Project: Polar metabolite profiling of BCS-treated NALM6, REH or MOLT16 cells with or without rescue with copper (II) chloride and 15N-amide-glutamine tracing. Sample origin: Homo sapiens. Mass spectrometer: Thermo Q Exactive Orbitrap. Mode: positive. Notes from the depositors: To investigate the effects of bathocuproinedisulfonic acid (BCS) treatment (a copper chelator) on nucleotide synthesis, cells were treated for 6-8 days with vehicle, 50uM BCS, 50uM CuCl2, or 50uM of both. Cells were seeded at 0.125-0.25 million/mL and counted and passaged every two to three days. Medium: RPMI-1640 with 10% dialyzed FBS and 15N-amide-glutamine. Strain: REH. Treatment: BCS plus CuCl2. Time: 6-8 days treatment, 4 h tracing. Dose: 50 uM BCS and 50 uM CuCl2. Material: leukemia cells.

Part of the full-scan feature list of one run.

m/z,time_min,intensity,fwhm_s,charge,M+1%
273.071,9.08,1.1e5,12,-,-
331.112,9.08,1.0e5,19,-,-
196.061,9.08,9.1e4,12,-,-
132.102,9.08,8.8e4,6,-,-
433.107,9.08,8.7e4,10,-,-
332.560,9.10,7.9e5,7,-,-
123.055,9.10,7.5e5,25,-,-
192.087,9.10,7.0e5,31,-,-
230.186,9.10,5.0e5,20,-,-
111.092,9.10,4.9e5,10,-,-
245.076,9.10,3.5e5,16,-,-
298.038,9.10,3.3e5,10,-,-
103.087,9.10,3.1e5,12,-,-
136.040,9.10,2.5e5,19,-,-
138.056,9.10,2.3e5,12,-,-
129.103,9.10,2.1e5,10,-,-
663.451,9.10,2.0e5,13,-,-
848.127,9.10,2.0e5,9,-,-
142.087,9.10,1.4e5,9,-,-
379.097,9.10,1.2e5,15,-,-
458.100,9.10,1.1e5,10,-,-
75.055,9.12,1.9e5,10,-,-
117.102,9.12,1.6e5,16,-,-
167.049,9.15,6.5e5,18,-,-
133.051,9.15,4.7e5,20,-,-
789.125,9.15,4.5e5,10,-,-
130.038,9.15,3.3e5,7,-,-
460.203,9.15,3.0e5,12,-,-
523.049,9.15,2.9e5,12,-,-
130.042,9.15,2.8e5,12,-,-
274.091,9.15,1.7e5,13,-,-
163.112,9.15,1.6e5,18,-,-
115.123,9.15,1.3e5,12,-,-
195.136,9.17,4.0e5,19,-,-
398.031,9.17,2.6e5,13,-,-
377.165,9.17,2.2e5,13,-,-
99.055,9.20,4.5e5,16,-,-
149.081,9.22,8.7e5,12,-,-
130.012,9.22,7.7e5,23,-,-
508.124,9.22,6.9e5,16,-,-
183.040,9.22,6.2e5,19,-,-
127.025,9.22,5.7e5,13,-,-
85.052,9.22,5.7e5,10,-,-
150.080,9.22,5.1e5,16,-,-
148.093,9.22,3.8e5,13,-,-
633.065,9.22,3.5e5,12,-,-
130.066,9.22,3.4e5,17,-,-
75.031,9.22,2.8e5,15,-,-
151.081,9.22,2.6e5,10,-,-
85.040,9.25,5.7e5,15,-,-
111.067,9.25,3.1e5,13,-,-
72.068,9.25,2.9e5,13,-,-
196.120,9.27,8.6e5,16,-,-
178.109,9.27,8.3e5,16,-,-
386.091,9.27,7.5e5,10,-,-
153.077,9.27,7.2e5,19,-,-
167.093,9.27,6.1e5,19,-,-
352.086,9.27,6.0e5,7,-,-
166.109,9.27,5.9e5,25,-,-
354.101,9.27,4.4e5,16,-,-
123.079,9.27,3.8e5,12,-,-
112.051,9.27,3.3e5,13,-,-
122.071,9.27,3.3e5,16,-,-
373.036,9.27,3.0e5,19,-,-
139.074,9.27,2.8e5,13,-,-
161.082,9.27,2.8e5,25,-,-
114.066,9.27,2.7e5,13,-,-
204.087,9.27,2.1e5,32,-,-
165.114,9.27,2.0e5,13,-,-
85.041,9.29,2.9e5,15,-,-
508.054,9.29,2.6e5,17,-,-
225.071,9.29,2.4e5,20,-,-
611.082,9.29,2.4e5,12,-,-
376.066,9.29,2.3e5,18,-,-
485.075,9.29,2.2e5,16,-,-
377.027,9.29,1.9e5,22,-,-
626.975,9.29,1.9e5,12,-,-
282.081,9.29,1.8e5,37,-,-
80.049,9.29,1.6e5,16,-,-
108.011,9.29,1.5e5,13,-,-
319.076,9.29,1.3e5,19,-,-
486.071,9.32,8.5e5,10,-,-
236.076,9.32,8.0e5,25,-,-
360.148,9.32,5.1e5,16,-,-
159.029,9.32,4.5e5,18,-,-
222.061,9.32,4.5e5,16,-,-
248.076,9.32,3.9e5,20,-,-
175.043,9.32,2.7e5,15,-,-
393.081,9.32,2.0e5,18,-,-
344.096,9.32,1.9e5,18,-,-
114.055,9.32,1.5e5,18,-,-
458.085,9.34,2.5e5,16,-,-
197.104,9.34,2.5e5,23,-,-
151.097,9.34,1.1e5,29,-,-
365.104,9.37,7.8e5,15,-,-
237.006,9.37,7.8e5,18,-,-
197.056,9.37,7.1e5,18,-,-
130.058,9.37,4.7e5,22,-,-
113.023,9.37,4.4e5,18,-,-
311.050,9.37,4.3e5,6,-,-
492.114,9.37,4.3e5,12,-,-
318.080,9.37,4.1e5,13,-,-
337.093,9.37,4.0e5,10,-,-
365.081,9.37,4.0e5,15,-,-
146.981,9.37,3.9e5,19,-,-
111.055,9.37,3.5e5,26,-,-
363.061,9.37,3.4e5,18,-,-
435.018,9.37,3.0e5,18,-,-
372.042,9.37,2.5e5,7,-,-
277.074,9.37,2.5e5,12,-,-
350.118,9.37,2.4e5,15,-,-
363.113,9.37,2.4e5,12,-,-
267.060,9.37,2.3e5,9,-,-
552.077,9.37,2.3e5,12,-,-
246.060,9.37,2.0e5,10,-,-
214.091,9.37,2.0e5,37,-,-
262.091,9.37,1.8e5,15,-,-
235.092,9.37,1.8e5,19,-,-
205.082,9.37,1.3e5,15,-,-
88.039,9.39,8.3e5,12,-,-
74.024,9.39,7.8e5,10,-,-
291.081,9.39,7.4e5,15,-,-
144.982,9.39,6.9e5,13,-,-
255.016,9.39,6.9e5,16,-,-
173.056,9.39,6.4e5,15,-,-
157.061,9.39,5.9e5,13,-,-
266.086,9.39,5.5e5,31,-,-
208.045,9.39,5.1e5,15,-,-
306.081,9.39,4.0e5,19,-,-
333.064,9.39,3.6e5,15,-,-
385.042,9.39,3.3e5,12,-,-
250.111,9.39,3.1e5,18,-,-
284.028,9.39,2.8e5,16,-,-
292.101,9.39,2.6e5,25,-,-
287.086,9.39,2.6e5,12,-,-
456.058,9.39,2.6e5,19,-,-
430.063,9.39,2.5e5,10,-,-
342.101,9.39,2.5e5,13,-,-
144.029,9.39,2.2e5,10,-,-
189.087,9.39,2.0e5,16,-,-
744.090,9.39,1.9e5,10,-,-
211.064,9.39,1.7e5,9,-,-
151.050,9.39,1.7e5,10,-,-
315.081,9.39,1.7e5,16,-,-
279.089,9.39,1.5e5,15,-,-
183.077,9.39,1.4e5,12,-,-
242.065,9.39,1.2e5,10,-,-
100.112,9.42,6.6e5,18,-,-
188.056,9.44,8.4e5,10,-,-
447.104,9.44,8.0e5,10,1,24
178.071,9.44,7.2e5,15,-,-
264.071,9.44,7.0e5,16,-,-
146.045,9.44,6.0e5,18,-,-
160.061,9.44,5.8e5,19,-,-
164.056,9.44,4.3e5,12,-,-
217.082,9.44,4.3e5,12,-,-
176.056,9.44,4.1e5,10,-,-
234.060,9.44,4.1e5,18,-,-
466.099,9.44,3.3e5,9,-,-
125.076,9.44,3.1e5,15,-,-
264.084,9.44,2.9e5,9,-,-
209.056,9.44,2.6e5,10,-,-
181.061,9.44,2.5e5,10,-,-
385.069,9.44,2.4e5,10,-,-
216.050,9.44,2.3e5,20,-,-
145.061,9.44,2.1e5,13,-,-
460.203,9.44,1.9e5,98,-,-
414.058,9.44,1.8e5,9,-,-
259.091,9.44,1.8e5,18,-,-
323.059,9.44,1.7e5,12,-,-
100.039,9.44,1.6e5,13,-,-
262.102,9.44,1.6e5,15,-,-
375.090,9.44,1.6e5,20,-,-
338.084,9.44,1.4e5,12,-,-
229.081,9.44,1.4e5,9,-,-
298.052,9.44,1.3e5,16,-,-
173.092,9.44,1.2e5,7,-,-
365.116,9.44,1.2e5,7,-,-
227.066,9.47,8.6e5,13,-,-
232.081,9.47,8.2e5,19,-,-
743.087,9.47,7.9e5,12,-,-
204.044,9.47,7.6e5,18,-,-
221.077,9.47,7.3e5,10,-,-
185.056,9.47,7.2e5,10,-,-
429.058,9.47,7.1e5,10,-,-
551.074,9.47,6.2e5,16,-,-
172.061,9.47,5.9e5,16,-,-
303.081,9.47,5.9e5,13,-,-
214.032,9.47,5.7e5,13,-,-
393.102,9.47,5.6e5,19,-,-
230.027,9.47,5.5e5,12,-,-
231.097,9.47,5.2e5,16,-,-
179.045,9.47,5.1e5,12,-,-
316.063,9.47,5.1e5,9,-,-
156.029,9.47,5.1e5,20,-,-
693.131,9.47,4.9e5,13,-,-
351.042,9.47,4.6e5,10,-,-
329.047,9.47,4.5e5,9,-,-
340.086,9.47,4.4e5,18,-,-
416.066,9.47,4.2e5,19,-,-
304.065,9.47,4.2e5,20,-,-
567.050,9.47,4.1e5,22,-,-
324.091,9.47,3.8e5,18,-,-
301.052,9.47,3.8e5,9,-,-
364.097,9.47,3.8e5,7,-,-
742.090,9.47,3.7e5,13,-,-
281.061,9.47,3.6e5,26,-,-
213.049,9.47,3.5e5,10,-,-
433.107,9.47,3.4e5,19,-,-
364.123,9.47,3.4e5,25,-,-
345.041,9.47,3.4e5,7,-,-
155.045,9.47,3.4e5,20,-,-
238.092,9.47,3.3e5,6,-,-
270.053,9.47,3.3e5,19,-,-
312.091,9.47,3.3e5,12,-,-
274.102,9.47,3.2e5,44,-,-
415.081,9.47,3.1e5,13,-,-
213.087,9.47,2.9e5,10,-,-
320.059,9.47,2.9e5,13,-,-
461.016,9.47,2.9e5,13,-,-
258.053,9.47,2.6e5,15,-,-
375.051,9.47,2.6e5,15,-,-
127.039,9.47,2.6e5,31,-,-
398.015,9.47,2.5e5,19,-,-
433.091,9.47,2.5e5,22,-,-
265.102,9.47,2.3e5,19,-,-
233.026,9.47,2.3e5,6,-,-
200.056,9.47,2.2e5,10,-,-
248.123,9.47,2.2e5,12,-,-
261.059,9.47,2.2e5,37,-,-
195.077,9.47,2.0e5,12,-,-
280.101,9.47,1.9e5,18,-,-
408.092,9.47,1.9e5,6,-,-
375.101,9.47,1.8e5,13,-,-
190.083,9.47,1.8e5,13,-,-
320.107,9.47,1.8e5,19,-,-
189.051,9.47,1.7e5,10,-,-
419.109,9.47,1.6e5,12,-,-
244.042,9.47,1.4e5,6,-,-
100.076,9.47,1.2e5,22,-,-
391.017,9.49,2.4e5,20,-,-
305.048,9.49,2.1e5,7,-,-
222.097,9.49,2.1e5,23,-,-
112.087,9.49,1.8e5,13,-,-
273.070,9.49,1.8e5,12,-,-
261.071,9.49,1.6e5,12,-,-
430.090,9.49,1.5e5,57,-,-
391.097,9.54,6.7e5,15,-,-
507.114,9.54,5.6e5,7,-,-
290.097,9.54,5.2e5,13,-,-
369.052,9.54,4.1e5,7,-,-
232.092,9.54,3.8e5,17,-,-
148.085,9.54,3.4e5,19,-,-
332.077,9.54,2.9e5,20,-,-
298.038,9.54,2.2e5,15,-,-
80.050,9.54,2.1e5,12,-,-
363.051,9.54,2.1e5,12,-,-
101.060,9.54,1.6e5,10,-,-
380.166,9.54,1.6e5,52,-,-
120.045,9.54,1.3e5,7,-,-
252.107,9.56,8.3e5,10,-,-
338.118,9.56,7.8e5,9,-,-
85.028,9.56,7.3e5,9,-,-
302.097,9.56,3.0e5,20,-,-
364.103,9.56,2.7e5,22,-,-
285.069,9.56,2.3e5,10,-,-
371.040,9.56,2.1e5,16,-,-
184.061,9.59,5.6e5,16,-,-
195.123,9.59,3.0e5,493,-,-
219.097,9.59,2.9e5,20,-,-
367.003,9.59,2.1e5,50,-,-
130.039,9.59,2.0e5,12,-,-
479.131,9.59,1.9e5,10,-,-
240.107,9.59,1.6e5,16,-,-
102.091,9.59,1.6e5,13,-,-
184.141,9.61,7.5e5,17,-,-
103.058,9.61,6.6e5,13,-,-
198.051,9.61,5.8e5,15,-,-
76.039,9.61,5.5e5,15,-,-
222.029,9.61,5.3e5,12,-,-
130.090,9.61,4.9e5,10,-,-
265.111,9.61,4.5e5,18,-,-
295.112,9.61,4.0e5,15,-,-
368.090,9.61,3.8e5,10,-,-
156.042,9.61,3.6e5,15,-,-
89.055,9.61,3.0e5,7,-,-
317.082,9.61,2.5e5,10,-,-
153.071,9.61,2.2e5,13,-,-
566.103,9.61,2.2e5,9,-,-
760.578,9.61,2.0e5,39,-,-
192.025,9.61,2.0e5,15,-,-
509.161,9.61,1.9e5,10,-,-
103.063,9.61,1.6e5,12,-,-
107.066,9.61,1.6e5,12,-,-
130.058,9.61,1.5e5,23,-,-
124.040,9.61,1.4e5,9,-,-
370.144,9.61,1.1e5,9,-,-
72.044,9.61,1.0e5,10,-,-
130.011,9.64,4.2e5,12,-,-
146.165,9.64,2.8e5,17,-,-
410.072,9.64,1.8e5,23,-,-
71.073,9.64,1.8e5,9,-,-
166.026,9.64,1.7e5,17,-,-
538.046,9.64,1.6e5,17,-,-
79.043,9.64,1.6e5,13,-,-
75.031,9.64,1.5e5,15,-,-
184.043,9.64,1.3e5,10,-,-
353.107,9.64,1.3e5,9,-,-
263.001,9.64,1.2e5,15,-,-
123.100,9.64,1.1e5,19,-,-
99.055,9.66,2.5e5,13,-,-
604.061,9.68,4.5e5,12,-,-
446.067,9.68,3.0e5,7,-,-
170.097,9.68,2.3e5,576,-,-
300.090,9.68,2.0e5,16,-,-
96.044,9.71,7.1e5,25,-,-
98.984,9.71,5.9e5,12,-,-
516.153,9.71,4.8e5,15,-,-
538.135,9.71,4.1e5,12,-,-
126.055,9.71,3.6e5,26,-,-
340.026,9.71,3.2e5,17,-,-
145.069,9.71,3.2e5,17,-,-
389.120,9.71,3.2e5,9,-,-
237.108,9.71,3.1e5,26,-,-
238.045,9.71,2.6e5,15,-,-
252.087,9.71,2.4e5,9,-,-
421.334,9.71,1.8e5,110,-,-
90.091,9.71,1.8e5,42,-,-
407.080,9.71,1.7e5,19,-,-
309.226,9.71,1.5e5,33,-,-
80.973,9.71,1.5e5,19,-,-
97.028,9.71,1.4e5,20,-,-
86.096,9.73,3.6e5,13,-,-
263.048,9.73,2.9e5,7,-,-
363.186,9.73,1.9e5,9,-,-
403.132,9.73,1.6e5,13,-,-
660.144,9.73,1.3e5,7,-,-
256.263,9.73,1.2e5,13,-,-
345.104,9.76,3.6e5,13,-,-
239.148,9.76,2.8e5,548,-,-
444.378,9.76,2.0e5,19,-,-
270.102,9.76,2.0e5,16,-,-
298.095,9.76,1.9e5,23,-,-
115.039,9.76,1.8e5,22,-,-
115.123,9.76,1.3e5,22,-,-
160.133,9.76,1.2e5,12,-,-
280.102,9.78,6.8e5,17,-,-
710.113,9.78,5.5e5,9,1,35
721.503,9.78,3.8e5,9,-,-
173.202,9.78,3.0e5,45,-,-
159.076,9.78,2.8e5,15,-,-
461.358,9.78,2.1e5,17,-,-
377.165,9.78,1.5e5,50,-,-
198.149,9.78,1.2e5,19,-,-
178.159,9.78,1.2e5,17,-,-
200.184,9.78,1.0e5,6,-,-
143.154,9.78,8.4e4,15,-,-
81.045,9.81,4.3e5,6,-,-
399.249,9.81,3.5e5,64,-,-
285.068,9.81,3.0e5,9,-,-
549.035,9.81,2.2e5,12,-,-
129.066,9.81,1.5e5,28,-,-
201.088,9.81,1.5e5,7,-,-
123.080,9.81,1.5e5,17,-,-
259.112,9.81,1.3e5,10,-,-
113.071,9.81,1.1e5,9,-,-
156.066,9.81,1.0e5,9,-,-
584.144,9.83,3.4e5,22,-,-
837.140,9.83,2.5e5,15,-,-
88.039,9.85,7.2e5,13,-,-
136.061,9.85,6.8e5,15,-,-
262.091,9.85,3.5e5,19,-,-
176.103,9.85,3.4e5,13,-,-
116.034,9.85,3.2e5,12,-,-
92.046,9.85,2.4e5,10,-,-
298.038,9.85,1.2e5,13,-,-
127.050,9.85,1.2e5,26,-,-
359.107,9.85,7.8e4,9,-,-
376.097,9.88,3.0e5,17,-,-
563.120,9.88,2.2e5,19,-,-
188.103,9.88,1.5e5,28,-,-
941.147,9.88,1.5e5,13,-,-
244.081,9.88,1.3e5,12,-,-
188.056,9.88,1.1e5,20,-,-
304.101,9.88,9.6e4,7,-,-
269.099,9.90,6.8e5,324,-,-
376.025,9.90,3.8e5,13,-,-
336.139,9.90,2.6e5,16,-,-
560.077,9.90,2.2e5,10,-,-
340.987,9.90,2.2e5,12,-,-
430.035,9.90,2.0e5,12,-,-
309.078,9.90,1.9e5,13,-,-
177.033,9.90,1.8e5,16,-,-
212.165,9.90,1.7e5,574,-,-
227.066,9.90,1.5e5,52,-,-
315.173,9.90,1.3e5,29,-,-
442.036,9.90,1.3e5,13,-,-
197.092,9.90,1.3e5,19,-,-
469.129,9.90,1.1e5,16,-,-
716.153,9.90,1.1e5,12,-,-
